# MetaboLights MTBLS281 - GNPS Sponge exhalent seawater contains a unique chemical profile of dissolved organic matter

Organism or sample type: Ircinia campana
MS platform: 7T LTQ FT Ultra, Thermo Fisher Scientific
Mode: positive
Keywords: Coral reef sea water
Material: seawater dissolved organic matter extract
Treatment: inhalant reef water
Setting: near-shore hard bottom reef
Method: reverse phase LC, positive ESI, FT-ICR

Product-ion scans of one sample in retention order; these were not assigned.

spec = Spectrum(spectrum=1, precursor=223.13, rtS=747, mass=[204.9952, 204.0630, 195.0294, 187.0141, 181.1660, 179.1665, 177.0867, 165.0285, 163.0845, 135.1351], h=[100, 6, 12, 6, 43, 5, 19, 29, 25, 6])

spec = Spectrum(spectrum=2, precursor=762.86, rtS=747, mass=[745.1035, 744.0670, 739.4858, 731.8755, 727.2748, 726.4454, 718.2475, 709.0925, 701.2154, 700.2663], h=[54, 100, 7, 9, 25, 12, 14, 7, 8, 7])

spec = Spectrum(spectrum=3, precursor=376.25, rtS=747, mass=[359.0473, 358.1758, 357.0508, 344.2466, 341.1246, 340.2449, 333.1761, 332.2644, 331.1430, 330.2222], h=[32, 100, 8, 36, 5, 7, 4, 19, 6, 7])

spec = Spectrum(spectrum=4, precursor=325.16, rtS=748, mass=[307.0476, 297.2071, 293.0086, 289.0936, 281.1373, 279.0096, 269.1308, 268.0664, 265.0813, 263.1899], h=[100, 11, 7, 11, 10, 11, 71, 36, 8, 5])

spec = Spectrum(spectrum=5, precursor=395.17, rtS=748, mass=[378.0735, 377.1249, 376.2157, 365.1211, 363.1931, 359.1064, 351.0445, 350.2527, 349.1195, 331.1937], h=[15, 100, 7, 8, 5, 21, 12, 5, 13, 8])

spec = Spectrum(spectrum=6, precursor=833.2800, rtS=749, mass=[823.4961, 816.1115, 815.2143, 814.5101, 802.4270, 797.3605, 796.7946, 789.4787, 788.8651, 779.3480], h=[8, 8, 100, 44, 7, 13, 32, 12, 25, 8])

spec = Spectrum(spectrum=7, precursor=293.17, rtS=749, mass=[276.0257, 275.0540, 265.0458, 260.9570, 257.1117, 251.1158, 249.0476, 247.0459, 233.0444, 229.1176], h=[7, 100, 9, 6, 12, 5, 5, 18, 6, 5])

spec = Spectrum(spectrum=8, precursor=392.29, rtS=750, mass=[375.0780, 374.1926, 356.1458, 349.0160, 348.1904, 347.0419, 346.2597, 332.0895, 330.0132, 149.0027], h=[43, 100, 12, 7, 9, 13, 19, 7, 5, 10])

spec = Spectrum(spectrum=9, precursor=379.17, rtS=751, mass=[362.1705, 361.0388, 360.1652, 347.1400, 343.0298, 335.2218, 334.2399, 333.0866, 319.0731, 315.2276], h=[14, 100, 6, 8, 9, 5, 5, 12, 6, 5])

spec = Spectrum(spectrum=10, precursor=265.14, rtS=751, mass=[248.1112, 247.0520, 237.0506, 229.0087, 223.0240, 221.1101, 218.9581, 207.1277, 205.0107, 173.0803], h=[4, 100, 7, 9, 7, 5, 15, 4, 10, 4])

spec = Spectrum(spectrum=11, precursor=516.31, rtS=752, mass=[506.8917, 499.0396, 498.1608, 481.1041, 480.1500, 472.0463, 462.8018, 454.0543, 453.0477, 221.1481], h=[8, 58, 100, 20, 13, 14, 7, 8, 7, 16])

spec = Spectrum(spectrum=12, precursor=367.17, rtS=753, mass=[350.0567, 349.0720, 348.1522, 331.1337, 323.0698, 322.2032, 321.0097, 305.1435, 302.9507, 287.0881], h=[9, 100, 11, 15, 6, 9, 13, 5, 5, 6])
